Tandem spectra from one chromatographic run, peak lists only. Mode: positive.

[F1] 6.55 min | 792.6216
184.0732 110
607.5535 150
651.5357 999
734.5693 180

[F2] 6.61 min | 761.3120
124.9995 90
184.0723 999
185.0750 316
759.1596 96

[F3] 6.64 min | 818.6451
184.0728 107
760.5870 999
818.6375 241

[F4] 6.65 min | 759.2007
184.0733 999
185.0770 82

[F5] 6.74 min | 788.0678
125.0004 72
184.0730 999
185.0760 289

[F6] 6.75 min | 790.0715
184.0735 999
185.0757 392
186.0774 280
187.0811 41
605.5491 44

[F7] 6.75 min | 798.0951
184.0733 999
504.3462 48
625.5199 57
626.5250 69
749.5227 52
750.5043 44
750.5267 44
786.6065 633
787.6054 556
788.6035 43
798.0972 198

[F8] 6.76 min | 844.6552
184.0738 105
786.6042 999
844.6542 232

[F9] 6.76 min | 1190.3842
184.0744 54
749.5001 63
774.5995 151
786.6032 999
787.5997 52
808.5874 940
1190.3887 237

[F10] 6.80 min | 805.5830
184.0714 24
504.3463 85
577.5192 242
578.5241 12
603.5332 32
619.5891 11
620.5674 113
664.4392 15
664.5347 39
718.5392 201
765.4959 19
786.5906 32
788.5823 13
805.5776 999

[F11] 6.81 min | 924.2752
223.0629 27
266.9977 30
281.0500 52
297.0815 20
341.0175 80
355.0698 230
371.0993 205
429.0910 188
445.1197 129
503.1127 29
519.1470 28
786.5837 16
889.2376 131
924.2698 999

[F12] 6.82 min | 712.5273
129.0516 8
177.1609 25
257.2345 30
265.2711 11
271.2282 11
337.2760 8
349.2721 185
350.2476 86
363.2891 109
364.2630 88
571.5084 87
571.5286 25
710.2021 12
712.5284 999

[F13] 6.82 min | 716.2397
575.5016 999

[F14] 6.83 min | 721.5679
184.0717 50
578.5211 256
579.5256 214
580.5292 999

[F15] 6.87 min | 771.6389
184.0734 49
340.2928 45
341.2973 41
628.5363 246
629.5428 204
630.5463 999

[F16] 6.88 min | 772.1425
184.0740 216
339.2831 45
340.2980 95
341.2961 51
603.5359 211
628.5469 185
629.5474 435
630.5444 999
631.5491 540

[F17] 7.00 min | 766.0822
164.0086 44
184.0713 71
339.2869 60
603.5347 105
625.5159 999
723.4809 69
723.5071 61

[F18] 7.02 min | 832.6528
184.0722 117
604.5425 41
691.5672 247
774.6011 999

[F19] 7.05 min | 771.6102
629.5512 138
630.5536 999

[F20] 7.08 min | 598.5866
59.0606 82
59.0694 82
341.3117 112
598.5842 999

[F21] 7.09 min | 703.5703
184.0725 105
313.2785 194
314.2765 136
339.2872 999
340.2931 937
364.2635 437
365.2644 383
390.2801 91
391.2791 72
462.2924 48
463.3058 90
561.5231 52
562.5289 591
685.5370 88

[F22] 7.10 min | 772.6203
184.0736 115
629.5524 85
630.5554 151
631.5595 999

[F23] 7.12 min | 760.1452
184.0731 999
185.0753 41
618.5554 189
619.5571 226

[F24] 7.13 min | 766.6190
184.0722 79
185.0763 35
186.0781 40
339.2866 24
611.5422 35
625.5211 278
766.6129 999

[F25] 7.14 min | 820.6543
393.3365 70
679.5674 999
762.5976 102

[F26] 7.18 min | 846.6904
184.0727 106
788.6185 999

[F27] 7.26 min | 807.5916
184.0732 130
504.3484 152
506.3596 128
579.5374 999
624.5690 201
627.5873 79
665.4592 117
666.5424 98
666.5734 105
667.5720 86
720.5558 688
748.5537 305
789.6422 77
800.6076 100

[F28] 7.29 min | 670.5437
223.1483 29
293.2293 57
311.2400 85
325.2751 634
385.2705 158
385.2916 57
411.3306 46
635.4938 41
635.5143 109
653.5128 226
670.5450 999

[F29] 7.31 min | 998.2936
223.0670 14
267.0010 26
281.0529 52
341.0192 57
355.0697 164
371.1032 173
429.0899 125
445.1201 128
503.1070 68
519.1265 11
519.1460 16
814.6277 15
963.2520 125
998.2888 999

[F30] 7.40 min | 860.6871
184.0731 84
802.6342 999
860.6813 271

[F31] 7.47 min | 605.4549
215.1444 21
223.0514 60
241.0657 15
271.2090 60
279.1149 174
297.1266 25
335.1785 131
343.0925 19
361.1038 15
493.1955 18
549.2477 24
587.4871 15
587.5183 18
605.4586 999

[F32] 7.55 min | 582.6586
279.2877 145
280.2884 135
283.2231 78
309.2477 274
311.2621 383
313.2773 999
339.2961 170
546.5673 81
547.4671 158
547.4879 572
564.5115 302
564.5608 545
565.4839 96
565.5266 165

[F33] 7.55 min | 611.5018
311.2582 534
312.2618 515
339.2894 543
340.2931 603
575.5040 50
576.5065 999
594.5185 165

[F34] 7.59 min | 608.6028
285.2426 64
309.2439 199
313.2720 73
339.2872 999
341.3043 57
384.1446 77
439.2057 67
440.2098 148
495.2593 166
496.2694 493
551.3208 55
552.3285 435
573.4836 518
591.5098 87

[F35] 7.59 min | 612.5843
311.2583 132
312.2621 241
313.2657 173
314.2763 40
339.2891 191
340.2934 377
341.2961 286
576.5076 44
577.5108 999
595.5212 109

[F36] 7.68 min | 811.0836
184.0723 370
627.5426 168
627.5906 958
628.5972 169
630.6050 148
630.6260 232
648.6268 579
669.5668 370
669.5979 304
670.5883 392
750.6013 207
751.5827 999
751.6191 127
752.5831 138

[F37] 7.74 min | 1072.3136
266.9993 11
281.0517 39
297.0817 10
341.0177 39
355.0699 141
371.1010 135
429.0899 89
445.1209 82
503.1111 42
519.1356 11
577.1269 15
1021.2388 9
1037.2693 74
1072.3119 999

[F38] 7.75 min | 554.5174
175.1482 37
264.2652 55
265.2759 48
273.2585 162
291.2696 258
335.2964 895
397.3286 170
536.5172 61
536.5563 39
537.4863 337
537.5143 75
554.5214 999

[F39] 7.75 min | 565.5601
85.1072 15
149.1354 8
280.2561 11
281.2953 94
282.2785 149
282.2917 32
283.2870 29
299.2957 9
299.3121 73
309.3254 59
309.3501 28
310.3125 189
327.3327 96
565.5659 999

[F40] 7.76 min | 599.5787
299.2582 119
300.2612 119
312.2631 44
313.2715 123
314.2768 107
325.2746 62
326.2768 70
327.2911 64
328.2917 85
339.2896 113
340.2932 128
564.5079 999
582.5166 85

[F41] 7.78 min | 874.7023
184.0722 99
733.6207 53
816.6603 999

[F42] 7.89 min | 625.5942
325.2745 124
326.2768 136
328.2924 45
339.2903 238
340.2938 285
590.5250 999
608.5364 71

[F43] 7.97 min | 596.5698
265.2694 48
313.2751 248
314.2778 262
339.2884 203
340.2919 250
578.5254 999

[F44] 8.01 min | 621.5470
236.2375 241
237.2409 162
265.2551 46
339.2899 492
585.5802 108
603.5871 999
621.5509 550

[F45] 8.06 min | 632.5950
248.2315 173
248.2457 106
250.2603 67
262.2511 49
263.2537 68
264.2711 121
282.2827 47
584.5762 45
596.5830 170
614.5923 999
614.6223 178
632.5938 545

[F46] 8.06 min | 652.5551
314.2795 30
327.2915 46
328.2961 64
329.2989 49
353.2693 106
355.2873 25
381.3014 233
547.4817 37
575.5043 69
616.6153 18
617.5461 162
634.6271 30
635.5562 80
652.5595 999

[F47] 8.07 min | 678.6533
59.0631 198
197.0811 111
304.2689 58
339.2939 219
340.2929 291
341.2979 225
377.3021 113
378.3078 238
379.3091 251
381.3042 93
580.5394 140
643.5597 564
660.6177 59
661.5664 999

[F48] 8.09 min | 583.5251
313.2731 369
314.2732 44
327.2700 90
327.2951 239
565.5189 999
583.5306 279

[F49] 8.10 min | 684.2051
147.0642 15
207.0306 30
221.0838 53
266.9975 24
281.0512 33
341.0178 172
355.0705 109
400.9865 28
429.0888 290
684.2065 999

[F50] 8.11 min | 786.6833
184.0727 860
606.6193 573
624.6290 999

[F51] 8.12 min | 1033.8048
413.2677 357
643.5284 999
1033.8043 540

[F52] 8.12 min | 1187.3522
59.0650 18
566.5864 27
605.5107 7
835.1672 24
847.1735 8
876.6987 75
877.1624 112
916.6465 25
1156.9645 29
1157.4998 19
1187.3656 999

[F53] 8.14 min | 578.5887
266.2831 221
284.2923 19
312.3315 70
560.5800 267
561.3405 22
576.6877 15
578.5867 999

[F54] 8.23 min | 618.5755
239.2551 173
250.2531 790
251.2573 999
252.2568 443
264.2736 240
265.2737 296
266.2843 108
268.2584 150
269.2654 158
270.2705 100
314.2709 126
588.5922 185
600.5999 647
616.6514 202

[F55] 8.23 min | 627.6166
327.2905 196
328.2940 222
339.2899 189
340.2935 222
592.5411 999
610.5515 82

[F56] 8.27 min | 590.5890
236.2364 208
238.2563 22
250.2533 166
254.2494 33
268.2647 34
335.2703 12
354.3753 10
560.5706 16
560.5935 12
572.5807 95
573.3943 39
573.4198 24
588.7007 16
590.5871 999

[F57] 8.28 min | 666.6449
314.2779 46
339.2903 44
340.2927 76
341.2994 111
342.3084 100
343.3102 52
364.2950 62
365.2995 66
367.3107 46
631.5596 999
649.5686 250

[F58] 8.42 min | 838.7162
184.0735 84
264.2706 91
290.2827 56
292.3006 78
479.3680 50
640.6445 110
653.5485 112
658.6531 430
676.6571 79
697.6097 76
779.6044 68
820.7075 999

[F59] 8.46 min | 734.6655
86.0730 99
88.1131 182
184.0726 999
185.0778 60
341.3001 62
551.5016 53
633.5988 42
674.5603 44
674.6337 44
699.5886 74
699.6161 178
717.5777 60
732.2133 167
734.6588 995

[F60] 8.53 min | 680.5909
342.3100 78
343.3124 47
378.3095 64
379.3109 51
381.3005 289
409.3329 303
495.2644 124
551.3295 146
575.5051 224
607.3930 199
645.5735 175
663.4559 681
663.5850 115
680.5946 999

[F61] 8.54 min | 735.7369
59.0626 15
88.1117 188
184.0728 45
262.2477 13
264.2744 9
612.6080 15
630.6227 138
648.6337 66
669.5530 14
675.5198 17
700.5910 17
718.6341 9
733.2176 14
735.7349 999

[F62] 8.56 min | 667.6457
339.2893 86
340.2928 88
341.3058 56
342.3088 62
365.3055 46
366.3083 58
367.3210 82
368.3246 107
632.5697 999
650.5819 65

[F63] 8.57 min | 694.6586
339.2870 114
340.2927 234
341.2969 126
393.3376 79
394.3402 216
395.3422 166
423.3663 119
579.5347 950
631.6190 66
659.5875 999
677.5937 252

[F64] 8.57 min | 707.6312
59.0623 999
381.3020 576
382.3027 622
407.3183 331
408.3176 587
409.3351 309
410.3336 364
602.5209 676
630.5545 583
630.6121 291
631.6178 174
644.6336 317
648.6343 182
690.5853 184

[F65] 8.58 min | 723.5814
88.1128 23
495.2592 33
495.2743 44
551.3154 33
551.3365 40
607.3872 142
632.6195 39
663.4526 506
688.6081 20
706.4807 29
706.4999 45
723.5750 999

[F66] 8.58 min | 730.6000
184.0724 33
278.2884 31
385.3447 68
407.3099 38
409.3348 29
431.3516 71
443.3611 28
644.6353 35
670.5961 41
672.5717 46
672.6282 70
695.5955 35
713.6044 138
730.6071 999

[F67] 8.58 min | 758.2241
147.0640 13
207.0312 13
221.0830 35
266.9994 8
281.0507 153
295.1047 8
326.9643 11
341.0181 67
355.0659 55
415.0343 50
429.0873 102
503.1046 135
758.2206 999

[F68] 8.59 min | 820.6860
520.5162 880
521.4311 649
533.4443 830
535.4644 610
538.5256 916
549.4485 524
561.4795 473
603.5126 549
760.6124 925
784.7554 447
785.6429 461
802.7465 740
802.7792 999
803.6844 611

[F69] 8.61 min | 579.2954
301.1409 999
579.2921 204

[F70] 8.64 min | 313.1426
91.0540 512
149.0216 999
205.0885 241
239.0772 41
313.1407 328

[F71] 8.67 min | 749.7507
88.1128 144
102.1297 34
431.3418 18
632.6380 23
644.6188 39
644.6398 109
648.6439 17
650.6406 52
662.6458 63
689.5161 17
714.5825 18
732.5743 14
732.6229 14
749.7480 999

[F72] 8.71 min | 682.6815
59.0615 73
340.2889 81
341.2966 66
381.3310 78
382.3388 99
383.3335 100
496.2787 74
552.3239 66
553.3376 110
609.3994 219
619.6196 147
647.5864 874
665.4628 999
665.5922 269

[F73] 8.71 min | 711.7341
59.0619 162
88.1133 168
457.3135 27
620.6146 40
623.5120 24
624.6235 159
643.5441 24
650.5703 24
652.6600 24
676.5623 58
676.6226 66
709.2857 85
711.7240 999

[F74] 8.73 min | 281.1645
149.0229 573
150.0259 877
151.0278 999
205.0842 48
206.0873 86
207.0918 174
281.1639 284

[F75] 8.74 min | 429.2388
59.0615 19
102.1320 9
165.0877 22
165.1031 22
429.2431 999

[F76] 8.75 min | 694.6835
317.2823 65
318.2869 123
319.2903 62
341.3044 234
342.3063 444
343.3104 221
391.3219 154
392.3261 330
393.3272 239
395.3158 294
579.5342 854
603.5363 122
659.5856 999
677.5974 751

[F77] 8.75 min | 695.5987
342.3060 113
343.3082 163
391.3173 73
392.3232 120
393.3276 148
394.3347 89
395.3134 167
396.3214 216
424.3500 71
580.5380 999
604.5290 93
650.6406 77
660.5909 469
678.6027 361

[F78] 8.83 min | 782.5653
184.0695 26
437.3522 44
509.4207 63
509.4386 45
523.4587 35
537.4538 107
551.5043 30
577.5162 39
599.4987 33
599.5278 30
697.5567 34
697.5864 36
723.4850 68
782.5739 999

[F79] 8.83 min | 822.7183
523.4225 47
523.4497 45
533.4595 49
535.4788 57
547.4728 62
549.4833 117
561.4899 50
563.5001 58
575.5039 56
577.5121 34
605.5156 39
787.6802 122
805.6826 42
822.7148 999

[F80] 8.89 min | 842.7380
662.6825 512
680.6913 999

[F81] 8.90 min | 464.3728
74.0983 378
88.1152 52
102.1257 16
165.0396 20
224.0642 47
343.0210 147
381.2070 46
404.2693 48
447.1204 34
464.3687 999

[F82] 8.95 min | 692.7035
59.0617 82
301.1432 182
302.1433 123
317.2790 43
341.3041 157
369.3367 139
391.3197 139
413.2655 421
414.2701 614
423.3909 38
657.5878 329
674.6742 55
675.6017 186
692.7021 999

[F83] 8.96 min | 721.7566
339.2892 303
340.2912 223
421.3681 251
422.3710 362
450.3987 49
604.5425 41
686.6172 999
704.6234 217

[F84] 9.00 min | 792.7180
88.1129 68
120.9651 8
177.1581 13
184.0692 26
493.3781 21
551.5032 17
603.5411 32
607.5489 66
651.5273 155
674.6470 46
725.5950 10
725.6318 26
732.6310 19
792.7094 999

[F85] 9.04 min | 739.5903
88.1120 178
457.3307 9
634.6349 14
634.6591 23
652.6605 97
737.2045 11
737.3934 14
739.5869 999

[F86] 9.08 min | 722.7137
423.3498 999
451.3838 61
603.5335 528
687.6194 168
705.6144 85

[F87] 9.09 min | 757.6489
59.0641 49
184.0689 16
185.0667 16
367.2499 50
457.3297 16
458.3337 75
604.5276 29
604.5546 21
672.6307 44
675.6529 177
698.4861 23
699.6131 23
739.5664 16
757.6455 999

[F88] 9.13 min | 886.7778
231.1735 61
563.4666 233
569.4547 81
573.4855 64
575.5038 173
587.4665 163
589.4825 153
599.5028 91
601.5203 160
603.5343 624
615.5004 90
627.5364 71
851.7115 999
869.7252 181

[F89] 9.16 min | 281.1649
121.0278 43
149.0233 553
150.0263 805
151.0275 999
205.0851 44
206.0903 84
207.0911 164
281.1642 297

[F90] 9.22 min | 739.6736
59.0632 321
438.3660 393
439.3622 370
440.3715 444
467.3923 352
496.4498 288
550.4790 349
577.5150 342
680.6137 740
680.6473 444
681.6231 999
681.6454 263
681.6738 314
704.5737 652

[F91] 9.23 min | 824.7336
523.4587 36
537.4810 151
551.4641 242
563.5004 40
565.4976 196
577.5287 103
579.4888 82
579.5112 54
591.5383 39
593.5356 36
681.6174 55
806.7372 50
807.7109 39
824.7364 999

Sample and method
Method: positive mode QTOF lipidomics
Run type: pooled QC
Dataset: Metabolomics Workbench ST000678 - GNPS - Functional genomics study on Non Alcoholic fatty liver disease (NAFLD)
